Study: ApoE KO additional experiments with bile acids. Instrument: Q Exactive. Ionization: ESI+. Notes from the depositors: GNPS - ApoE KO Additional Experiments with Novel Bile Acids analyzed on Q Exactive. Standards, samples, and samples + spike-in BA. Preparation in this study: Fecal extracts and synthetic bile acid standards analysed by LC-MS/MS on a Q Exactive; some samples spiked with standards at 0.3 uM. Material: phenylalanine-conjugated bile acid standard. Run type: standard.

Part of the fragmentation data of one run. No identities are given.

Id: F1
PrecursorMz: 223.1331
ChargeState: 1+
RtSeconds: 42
# MZ|INTENSITY [%]
81.071|31
84.960|27
93.070|29
95.086|31
99.045|44
107.086|96
109.102|35
119.086|27
135.081|28
135.117|38
149.096|90
163.112|35
177.127|42
223.131|100

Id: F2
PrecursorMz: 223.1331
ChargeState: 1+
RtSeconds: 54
# MZ|INTENSITY [%]
69.034|26
81.071|29
84.960|39
93.071|29
95.086|29
99.045|45
107.086|80
109.102|37
121.101|35
135.118|36
149.096|76
163.112|35
177.128|26
223.131|100

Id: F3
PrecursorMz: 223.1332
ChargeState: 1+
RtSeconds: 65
# MZ|INTENSITY [%]
81.071|38
84.960|27
93.070|37
95.086|39
99.045|38
107.086|95
121.102|37
135.117|43
149.096|86
159.117|28
163.112|42
177.128|36
205.124|30
223.131|100

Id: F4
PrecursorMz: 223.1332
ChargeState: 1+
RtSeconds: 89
# MZ|INTENSITY [%]
81.071|24
93.070|32
95.086|28
99.045|34
107.086|80
109.102|38
121.102|27
131.086|25
135.117|40
149.096|70
163.112|36
177.127|27
205.122|32
223.131|100

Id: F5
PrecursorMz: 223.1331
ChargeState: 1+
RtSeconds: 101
# MZ|INTENSITY [%]
69.034|28
93.070|30
95.086|32
99.044|35
107.086|77
109.102|29
121.101|30
135.117|28
149.096|68
163.112|35
177.126|25
199.997|29
205.121|29
223.131|100

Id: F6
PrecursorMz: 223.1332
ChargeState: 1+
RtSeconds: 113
# MZ|INTENSITY [%]
84.960|26
93.070|26
95.086|29
99.045|34
107.086|76
109.102|28
135.117|33
149.096|86
159.117|25
163.112|36
177.127|26
199.997|26
205.122|34
223.131|100

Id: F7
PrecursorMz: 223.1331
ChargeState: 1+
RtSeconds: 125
# MZ|INTENSITY [%]
81.071|29
84.960|23
93.071|34
95.086|25
99.045|44
107.086|65
109.102|23
121.101|24
135.117|43
149.096|71
163.112|42
176.981|26
205.122|33
223.131|100

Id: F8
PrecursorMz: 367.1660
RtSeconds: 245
# MZ|INTENSITY [%]
59.050|15
80.949|100
82.946|21
123.042|7
182.081|4
237.109|4
256.832|5
307.144|7
308.761|8
325.154|5
349.154|9
367.166|71

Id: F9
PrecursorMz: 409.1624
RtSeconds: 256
# MZ|INTENSITY [%]
80.948|36
82.946|14
151.064|2
237.111|3
250.805|2
308.762|4
310.759|5
392.162|3
398.429|3
409.162|100

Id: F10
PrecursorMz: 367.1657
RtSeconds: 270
# MZ|INTENSITY [%]
59.050|11
80.949|100
82.945|17
123.042|8
137.057|6
160.076|10
182.082|8
226.123|7
237.110|7
256.832|6
266.117|6
308.764|8
349.153|12
367.167|96

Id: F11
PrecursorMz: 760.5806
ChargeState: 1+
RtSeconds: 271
# MZ|INTENSITY [%]
80.949|11
86.097|9
125.000|4
184.073|100

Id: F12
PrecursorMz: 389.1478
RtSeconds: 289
# MZ|INTENSITY [%]
80.949|32
82.946|18
205.219|3
363.229|5
389.147|100

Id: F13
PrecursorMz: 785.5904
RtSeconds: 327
# MZ|INTENSITY [%]
86.097|11
125.000|5
184.074|100
185.077|11

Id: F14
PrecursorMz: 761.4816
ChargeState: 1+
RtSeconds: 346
# MZ|INTENSITY [%]
51.069|6
55.033|6
59.092|6
86.097|10
122.048|8
128.982|6
184.073|100
185.077|16
228.283|8
237.110|12
281.054|7
445.107|7
729.454|9
761.481|17

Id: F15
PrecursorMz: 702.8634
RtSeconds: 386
# MZ|INTENSITY [%]
90.977|42
158.964|54
226.952|100
362.928|13

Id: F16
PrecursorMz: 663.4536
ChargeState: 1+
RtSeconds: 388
# MZ|INTENSITY [%]
57.070|22
327.078|30
383.141|49
439.203|69
495.266|100
551.329|43
607.391|22

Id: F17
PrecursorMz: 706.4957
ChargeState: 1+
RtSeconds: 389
# MZ|INTENSITY [%]
57.071|11
327.079|10
383.140|37
439.203|53
495.266|100
551.328|44
607.393|33
663.456|19

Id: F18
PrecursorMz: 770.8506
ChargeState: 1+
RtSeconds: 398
# MZ|INTENSITY [%]
90.977|53
158.964|67
226.952|100
294.938|4
362.927|19
430.912|8

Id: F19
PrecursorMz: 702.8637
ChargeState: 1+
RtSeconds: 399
# MZ|INTENSITY [%]
90.977|43
158.964|52
226.952|100
362.927|15

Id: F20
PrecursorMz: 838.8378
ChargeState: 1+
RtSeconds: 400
# MZ|INTENSITY [%]
90.977|34
158.964|49
226.952|100
362.926|24
430.917|10

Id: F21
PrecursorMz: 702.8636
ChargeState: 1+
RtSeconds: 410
# MZ|INTENSITY [%]
90.977|48
158.964|55
226.952|100
294.939|4
362.927|14

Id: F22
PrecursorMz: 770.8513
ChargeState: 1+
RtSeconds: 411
# MZ|INTENSITY [%]
90.977|45
158.964|58
226.952|100
294.939|4
362.926|15
430.915|8

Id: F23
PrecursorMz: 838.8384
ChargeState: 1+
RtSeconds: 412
# MZ|INTENSITY [%]
90.977|30
158.964|46
226.952|100
294.939|5
362.927|19
430.915|12

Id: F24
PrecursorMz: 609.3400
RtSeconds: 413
# MZ|INTENSITY [%]
64.978|53
67.986|3
80.949|5
90.977|8
132.988|5
137.903|3
144.130|4
158.964|6
191.067|5
200.952|64
336.929|12
346.320|5
485.200|4
609.341|100

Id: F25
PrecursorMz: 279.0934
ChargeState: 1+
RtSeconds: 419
# MZ|INTENSITY [%]
219.057|24
219.101|1
221.115|7
279.094|100

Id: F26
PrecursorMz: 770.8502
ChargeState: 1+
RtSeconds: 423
# MZ|INTENSITY [%]
90.977|44
158.964|54
226.952|100
362.927|18
430.916|6

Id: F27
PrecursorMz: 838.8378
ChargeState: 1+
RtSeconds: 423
# MZ|INTENSITY [%]
90.977|33
158.964|52
226.952|100
362.926|19
430.914|13

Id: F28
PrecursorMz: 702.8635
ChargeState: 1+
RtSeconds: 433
# MZ|INTENSITY [%]
90.977|44
158.964|56
226.952|100
294.939|4
362.926|15

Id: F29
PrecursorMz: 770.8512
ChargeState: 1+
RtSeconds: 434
# MZ|INTENSITY [%]
90.977|41
158.964|48
226.952|100
362.927|17
430.912|5

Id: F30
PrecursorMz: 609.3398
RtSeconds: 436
# MZ|INTENSITY [%]
64.978|44
90.977|5
91.919|4
123.042|6
132.987|4
200.952|74
226.953|4
336.928|14
609.340|100

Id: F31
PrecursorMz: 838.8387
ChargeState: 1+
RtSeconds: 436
# MZ|INTENSITY [%]
90.977|34
158.964|48
226.952|100
362.927|17
430.913|11

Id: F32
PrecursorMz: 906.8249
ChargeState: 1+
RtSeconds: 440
# MZ|INTENSITY [%]
90.977|32
158.964|48
226.952|100
362.928|14
430.913|10

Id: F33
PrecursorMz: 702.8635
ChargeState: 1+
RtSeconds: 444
# MZ|INTENSITY [%]
90.977|47
158.964|57
226.952|100
362.926|17

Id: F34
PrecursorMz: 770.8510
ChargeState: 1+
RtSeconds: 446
# MZ|INTENSITY [%]
90.977|40
158.964|52
226.952|100
362.927|15
430.914|7

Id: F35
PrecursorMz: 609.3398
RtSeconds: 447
# MZ|INTENSITY [%]
64.978|43
90.977|5
123.042|3
132.988|6
163.073|3
199.016|3
200.952|66
226.953|4
308.063|3
336.927|15
485.453|3
609.341|100

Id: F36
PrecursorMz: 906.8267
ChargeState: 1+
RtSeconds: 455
# MZ|INTENSITY [%]
90.977|34
158.964|46
226.952|100
362.927|15
430.913|10

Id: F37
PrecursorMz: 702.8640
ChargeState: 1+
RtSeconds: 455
# MZ|INTENSITY [%]
90.977|45
158.964|56
226.952|100
294.938|5
362.927|14

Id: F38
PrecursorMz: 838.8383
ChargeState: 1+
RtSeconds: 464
# MZ|INTENSITY [%]
64.978|10
80.949|7
90.977|25
158.964|37
216.922|11
226.952|100
294.939|7
362.926|29
430.914|16

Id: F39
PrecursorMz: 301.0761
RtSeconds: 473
# MZ|INTENSITY [%]
84.960|19
149.941|14
208.883|27
215.902|14
226.894|42
235.871|11
236.878|67
236.921|11
253.881|15
254.888|100
259.895|21
277.904|28
295.890|14
301.075|78

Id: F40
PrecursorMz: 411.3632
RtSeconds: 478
# MZ|INTENSITY [%]
57.071|6
69.070|12
80.948|17
81.071|18
95.087|9
107.086|8
109.102|7
124.084|7
130.065|9
147.117|6
187.146|7
301.158|6
398.449|7
411.362|100

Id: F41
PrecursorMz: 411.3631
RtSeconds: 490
# MZ|INTENSITY [%]
69.071|6
80.949|14
81.071|13
82.945|7
95.086|13
107.050|7
130.066|6
135.118|8
158.822|6
163.113|6
256.909|6
390.467|7
409.412|6
411.363|100

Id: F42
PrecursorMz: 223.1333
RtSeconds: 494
# MZ|INTENSITY [%]
81.071|23
84.960|31
93.070|32
95.086|26
99.045|36
107.086|82
109.101|30
121.102|25
135.117|35
149.096|73
163.112|40
199.996|38
205.123|27
223.131|100

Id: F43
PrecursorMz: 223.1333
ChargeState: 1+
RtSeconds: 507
# MZ|INTENSITY [%]
69.034|29
81.070|30
84.960|48
93.070|36
95.086|30
99.045|42
107.086|75
111.081|30
135.117|51
149.096|80
159.117|30
163.112|40
205.123|29
223.131|100

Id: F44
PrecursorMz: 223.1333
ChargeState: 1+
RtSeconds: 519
# MZ|INTENSITY [%]
69.034|30
81.071|36
84.960|33
93.070|32
99.045|38
107.086|86
109.102|34
135.117|41
149.096|82
159.117|34
163.112|37
199.997|26
205.123|26
223.131|100

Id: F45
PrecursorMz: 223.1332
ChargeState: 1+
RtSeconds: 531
# MZ|INTENSITY [%]
84.960|34
93.070|24
95.086|26
99.045|29
107.086|66
109.102|30
121.102|23
135.117|35
149.096|58
159.117|22
163.112|35
177.128|27
205.123|21
223.131|100

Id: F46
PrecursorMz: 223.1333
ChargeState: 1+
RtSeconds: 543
# MZ|INTENSITY [%]
69.034|30
84.960|28
93.071|34
95.086|32
99.044|31
107.086|82
109.102|35
121.101|30
135.117|37
149.096|85
163.112|42
199.997|32
205.121|29
223.131|100
